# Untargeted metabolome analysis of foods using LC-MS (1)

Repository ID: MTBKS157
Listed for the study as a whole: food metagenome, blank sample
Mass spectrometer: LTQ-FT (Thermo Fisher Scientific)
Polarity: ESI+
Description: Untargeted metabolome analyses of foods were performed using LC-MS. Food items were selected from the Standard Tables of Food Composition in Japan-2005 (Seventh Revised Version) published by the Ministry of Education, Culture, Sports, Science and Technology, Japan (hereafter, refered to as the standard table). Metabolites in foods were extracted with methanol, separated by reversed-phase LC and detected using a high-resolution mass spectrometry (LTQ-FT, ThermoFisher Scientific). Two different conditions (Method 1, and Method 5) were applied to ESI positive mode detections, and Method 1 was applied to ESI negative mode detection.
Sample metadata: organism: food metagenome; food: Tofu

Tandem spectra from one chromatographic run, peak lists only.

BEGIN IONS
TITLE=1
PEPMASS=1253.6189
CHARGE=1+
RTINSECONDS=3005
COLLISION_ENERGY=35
496.402 174
545.453 125
581.536 202
681.388 359
799.523 669
955.795 545
973.781 211
993.604 343
1060.125 176
1137.158 999
1164.214 656
1218.113 385
1236.626 306
END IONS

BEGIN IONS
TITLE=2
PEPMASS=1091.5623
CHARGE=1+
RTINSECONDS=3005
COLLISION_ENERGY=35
325.030 195
397.196 181
429.073 179
487.497 267
489.230 401
513.598 209
540.378 125
557.032 109
573.175 232
574.941 286
595.508 559
596.669 999
616.460 257
637.037 116
638.989 572
641.029 180
645.380 167
651.251 149
674.178 169
715.487 151
729.302 355
843.012 335
844.374 143
845.080 993
882.700 357
884.572 196
917.934 515
921.219 757
963.080 142
1004.852 151
1006.961 491
1007.566 215
1016.915 627
1049.253 419
1075.448 125
1084.323 272
END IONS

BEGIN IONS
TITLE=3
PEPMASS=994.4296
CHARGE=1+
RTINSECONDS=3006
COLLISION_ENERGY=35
562.343 25
563.392 30
588.282 51
589.275 58
606.333 54
607.271 94
623.204 21
624.177 42
786.493 21
787.285 23
949.582 26
959.329 41
960.409 26
967.421 25
977.445 999
978.463 346
END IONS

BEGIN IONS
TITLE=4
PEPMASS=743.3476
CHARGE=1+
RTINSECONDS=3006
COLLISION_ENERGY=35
327.145 84
329.199 154
356.226 44
381.449 114
420.148 80
433.278 114
435.301 91
457.206 100
485.414 84
500.949 334
524.896 999
565.832 392
581.501 414
591.231 233
593.030 176
616.826 160
625.701 395
629.957 180
632.951 65
637.833 302
650.586 120
672.244 193
674.661 104
683.093 161
686.479 138
694.824 109
705.783 152
725.511 397
732.636 680
END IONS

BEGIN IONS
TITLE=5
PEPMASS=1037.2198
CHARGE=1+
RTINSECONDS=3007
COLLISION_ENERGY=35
321.140 146
825.567 223
849.765 180
908.642 654
917.458 121
937.941 419
972.806 472
980.862 444
987.446 999
993.657 980
1000.666 183
1018.654 503
1021.454 808
END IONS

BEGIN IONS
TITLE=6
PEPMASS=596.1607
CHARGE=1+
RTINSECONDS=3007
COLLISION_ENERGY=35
177.092 49
245.910 55
286.130 83
300.843 103
367.215 113
385.085 381
387.053 40
393.008 54
398.030 94
402.860 59
411.175 51
415.121 121
419.437 57
438.446 49
454.800 56
456.307 48
485.344 151
486.754 47
490.498 61
509.071 76
510.328 106
514.229 41
525.325 62
554.772 299
559.584 101
560.530 520
561.177 719
564.565 68
567.996 45
568.680 105
571.898 585
573.432 99
575.012 199
577.426 697
578.601 999
581.325 107
END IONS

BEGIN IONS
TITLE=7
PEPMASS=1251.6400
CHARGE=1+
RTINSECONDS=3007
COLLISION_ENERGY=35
555.417 388
831.335 694
969.901 289
1032.809 904
1219.508 999
END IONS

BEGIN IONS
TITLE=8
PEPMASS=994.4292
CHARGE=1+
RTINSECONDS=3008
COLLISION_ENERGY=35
563.290 29
588.346 38
589.313 50
606.296 51
607.234 64
623.210 20
624.222 26
787.358 37
931.342 21
959.312 62
967.418 23
977.409 999
978.410 153
END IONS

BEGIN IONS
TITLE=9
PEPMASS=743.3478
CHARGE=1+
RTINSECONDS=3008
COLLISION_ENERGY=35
254.921 63
275.139 69
329.081 88
356.135 129
453.274 124
516.282 104
525.086 999
530.176 141
566.411 262
572.051 294
581.231 666
593.355 271
596.303 119
659.668 212
663.503 57
694.263 613
698.813 592
713.546 270
720.182 291
724.360 176
END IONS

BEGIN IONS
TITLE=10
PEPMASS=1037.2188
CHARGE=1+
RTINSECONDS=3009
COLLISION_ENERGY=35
851.439 65
923.296 226
947.027 83
997.260 999
1018.089 735
END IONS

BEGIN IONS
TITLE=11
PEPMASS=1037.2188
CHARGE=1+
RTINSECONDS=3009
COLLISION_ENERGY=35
397.173 173
519.692 347
669.715 130
734.560 55
770.049 148
772.364 61
811.629 244
835.073 222
841.415 74
893.029 584
908.803 277
938.500 202
962.633 999
988.850 438
998.792 418
1018.448 130
END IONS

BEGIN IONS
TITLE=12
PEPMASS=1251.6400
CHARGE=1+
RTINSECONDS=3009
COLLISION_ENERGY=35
591.388 457
799.038 543
909.127 999
986.972 140
1018.716 371
1038.100 274
1216.906 599
END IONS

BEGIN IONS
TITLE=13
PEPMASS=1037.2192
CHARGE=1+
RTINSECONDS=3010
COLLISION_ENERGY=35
415.785 57
808.640 142
886.436 999
901.703 557
908.742 341
944.393 640
945.542 280
1012.305 390
1016.593 136
END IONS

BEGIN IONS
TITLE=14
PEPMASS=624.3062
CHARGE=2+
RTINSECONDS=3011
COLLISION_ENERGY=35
235.154 469
254.178 191
319.336 229
340.225 100
341.168 100
362.272 484
367.345 132
375.114 221
376.219 403
380.334 242
430.359 165
467.324 210
469.897 964
471.285 236
492.997 290
524.874 689
543.793 364
567.738 327
572.198 354
583.155 932
592.384 370
594.351 572
600.887 669
605.899 203
606.602 163
607.233 644
607.909 430
711.767 999
763.451 712
798.353 476
813.082 179
893.748 206
939.145 117
956.730 117
1034.659 144
1212.132 134
END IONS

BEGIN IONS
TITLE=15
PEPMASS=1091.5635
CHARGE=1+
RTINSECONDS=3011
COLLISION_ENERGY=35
349.240 37
420.717 23
427.104 59
469.047 186
487.167 181
572.084 41
573.147 57
595.190 999
756.987 284
787.624 59
843.101 437
919.319 112
933.165 51
961.155 35
973.410 76
1005.188 606
1039.126 181
1046.946 48
1049.274 35
1073.310 67
1076.022 125
END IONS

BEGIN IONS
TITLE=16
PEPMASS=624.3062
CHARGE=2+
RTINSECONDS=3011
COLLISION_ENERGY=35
300.972 123
308.671 185
331.296 69
373.450 116
379.880 326
389.279 196
392.512 72
439.348 108
445.984 86
454.958 77
461.188 422
462.301 197
470.100 999
479.171 82
490.956 113
524.181 69
534.201 141
543.148 707
551.073 650
551.753 105
558.146 69
565.359 111
583.209 234
600.169 450
601.076 521
606.022 86
607.343 106
609.518 157
763.153 212
776.862 197
798.191 151
812.093 87
813.222 377
939.160 303
940.707 65
959.068 268
END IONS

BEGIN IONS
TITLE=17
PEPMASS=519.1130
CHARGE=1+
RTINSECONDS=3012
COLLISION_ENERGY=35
271.076 745
272.157 751
273.090 999
315.140 32
435.137 34
485.110 49
503.155 73
END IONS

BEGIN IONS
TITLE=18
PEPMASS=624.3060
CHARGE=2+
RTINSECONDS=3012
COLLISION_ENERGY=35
207.037 94
244.639 151
271.004 137
282.656 160
292.189 126
334.994 134
376.453 480
385.333 146
389.126 130
398.610 215
405.184 189
456.348 99
460.954 935
466.676 152
469.962 999
493.225 107
510.802 188
516.746 629
543.034 103
551.247 266
583.164 969
586.619 418
589.347 87
592.766 98
601.085 669
603.918 590
605.432 124
606.141 410
607.150 154
614.252 296
633.011 232
762.711 203
763.622 172
776.977 205
813.375 153
831.869 491
END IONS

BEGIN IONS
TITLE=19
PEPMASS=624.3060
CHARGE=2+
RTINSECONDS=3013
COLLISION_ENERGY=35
308.766 166
363.815 45
376.256 57
379.982 49
388.910 208
439.518 57
446.345 54
457.509 66
460.878 187
461.577 50
470.162 999
471.039 113
500.657 45
523.879 54
524.742 130
536.148 49
543.136 535
545.181 66
551.163 345
565.196 153
569.931 71
583.224 90
595.034 102
597.326 172
601.151 199
606.243 155
607.382 50
759.239 61
763.220 281
777.012 226
795.519 50
796.960 106
813.236 290
939.167 376
940.961 47
959.146 349
END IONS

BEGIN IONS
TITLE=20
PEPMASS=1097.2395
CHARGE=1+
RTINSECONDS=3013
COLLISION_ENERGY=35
380.268 87
436.366 69
451.979 86
512.265 100
576.872 87
578.911 196
581.075 294
612.703 130
777.495 320
788.588 119
827.229 156
830.840 266
849.177 202
908.091 259
912.327 393
934.105 232
947.839 455
950.430 171
955.056 58
969.329 999
1039.217 733
1044.276 431
1052.615 165
1058.174 370
1063.851 153
1064.521 177
1065.190 384
1069.965 98
1079.341 399
1087.500 675
END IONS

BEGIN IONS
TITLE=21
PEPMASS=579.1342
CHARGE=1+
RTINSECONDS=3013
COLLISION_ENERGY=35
177.139 517
194.044 140
199.133 337
264.302 192
266.035 282
271.254 243
274.307 141
284.147 235
290.211 960
291.322 839
314.879 67
331.361 216
341.117 177
343.126 142
355.065 343
361.258 118
363.004 124
398.401 147
411.104 599
417.172 95
432.414 212
439.191 124
465.497 129
478.338 393
479.204 214
496.607 131
501.690 186
514.572 218
516.982 78
519.275 234
533.035 158
543.276 435
556.093 668
559.774 276
560.538 988
561.331 999
END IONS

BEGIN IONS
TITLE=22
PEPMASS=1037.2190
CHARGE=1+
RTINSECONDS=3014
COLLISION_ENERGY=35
365.929 107
385.141 231
592.447 102
687.451 85
749.667 56
789.439 52
810.152 244
873.763 76
876.586 52
909.766 602
933.924 43
947.638 204
979.470 52
986.545 169
994.652 172
1002.427 389
1005.510 495
1008.818 66
1018.282 187
1019.296 82
1024.152 999
END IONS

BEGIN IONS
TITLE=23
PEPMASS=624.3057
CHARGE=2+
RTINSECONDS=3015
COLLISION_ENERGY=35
177.216 107
207.838 137
272.394 101
284.998 110
309.382 133
376.332 93
382.290 167
399.233 112
406.125 435
421.474 162
438.102 143
461.275 453
462.122 115
464.956 169
470.154 999
478.426 223
479.498 139
483.986 102
498.117 101
507.572 160
509.828 98
545.266 122
550.938 311
558.579 93
561.236 191
591.156 190
597.422 101
600.271 214
601.238 248
605.413 501
606.152 511
651.073 101
774.495 227
775.861 134
959.471 277
989.577 227
END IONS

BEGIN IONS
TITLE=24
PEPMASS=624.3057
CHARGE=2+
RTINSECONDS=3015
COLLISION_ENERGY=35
272.702 35
288.978 53
305.131 35
309.064 40
371.143 34
373.287 73
376.321 35
380.002 189
385.106 33
389.149 111
452.127 69
457.292 46
460.948 165
462.150 167
470.111 999
534.143 42
539.951 36
543.020 696
543.773 51
551.170 781
583.250 47
600.119 73
601.176 137
607.200 40
758.841 76
761.560 70
762.757 64
763.462 97
776.864 191
795.101 40
813.206 222
939.069 343
941.353 91
958.913 291
959.658 58
1121.173 38
END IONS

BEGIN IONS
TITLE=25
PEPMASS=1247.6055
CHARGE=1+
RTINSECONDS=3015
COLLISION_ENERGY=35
473.927 216
770.357 169
806.903 745
880.052 594
1033.388 267
1113.497 567
1124.103 999
1204.742 577
END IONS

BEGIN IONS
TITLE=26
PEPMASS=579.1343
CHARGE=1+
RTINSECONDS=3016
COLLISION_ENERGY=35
177.067 788
177.984 270
254.993 78
257.990 242
272.891 278
290.294 201
294.227 325
307.062 207
308.927 157
312.238 161
327.940 246
329.235 254
335.206 156
343.988 115
363.078 215
368.163 130
370.029 167
385.149 236
393.326 89
397.418 249
410.321 999
413.386 222
417.103 85
433.232 190
437.199 300
449.445 151
453.240 204
487.453 326
490.455 287
513.130 122
520.426 583
522.941 399
536.194 247
546.638 320
561.190 119
561.964 252
END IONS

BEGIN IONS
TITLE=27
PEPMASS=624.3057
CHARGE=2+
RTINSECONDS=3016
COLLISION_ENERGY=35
208.420 257
209.219 163
364.520 148
379.986 259
389.502 314
435.321 229
437.015 186
461.415 813
462.729 273
464.315 219
470.041 679
470.866 698
519.297 146
524.909 228
534.462 242
543.064 983
543.925 559
548.382 162
551.209 999
552.017 306
571.413 305
584.059 159
592.280 188
600.755 284
602.581 180
606.398 207
607.183 308
651.129 196
689.545 440
760.240 172
763.161 181
778.041 156
813.058 332
939.149 371
940.071 546
959.878 164
END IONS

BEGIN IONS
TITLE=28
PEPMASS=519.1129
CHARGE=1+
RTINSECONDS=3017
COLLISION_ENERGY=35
271.065 999
END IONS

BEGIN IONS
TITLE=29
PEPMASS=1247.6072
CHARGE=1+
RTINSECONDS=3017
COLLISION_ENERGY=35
686.881 999
1071.907 155
1121.371 468
END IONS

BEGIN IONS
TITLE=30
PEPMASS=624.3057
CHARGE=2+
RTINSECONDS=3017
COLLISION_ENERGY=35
269.048 70
292.032 92
309.279 135
339.811 47
340.467 85
364.472 106
376.314 98
381.247 54
389.531 273
426.480 206
445.195 52
461.412 357
463.035 52
470.383 811
472.005 81
535.140 299
543.567 999
551.398 819
578.974 54
583.255 178
600.758 287
602.162 49
607.623 170
651.091 134
745.561 119
764.678 161
776.882 92
777.835 163
813.293 146
814.114 58
939.109 196
940.335 207
942.261 134
959.218 234
959.820 227
960.450 176
END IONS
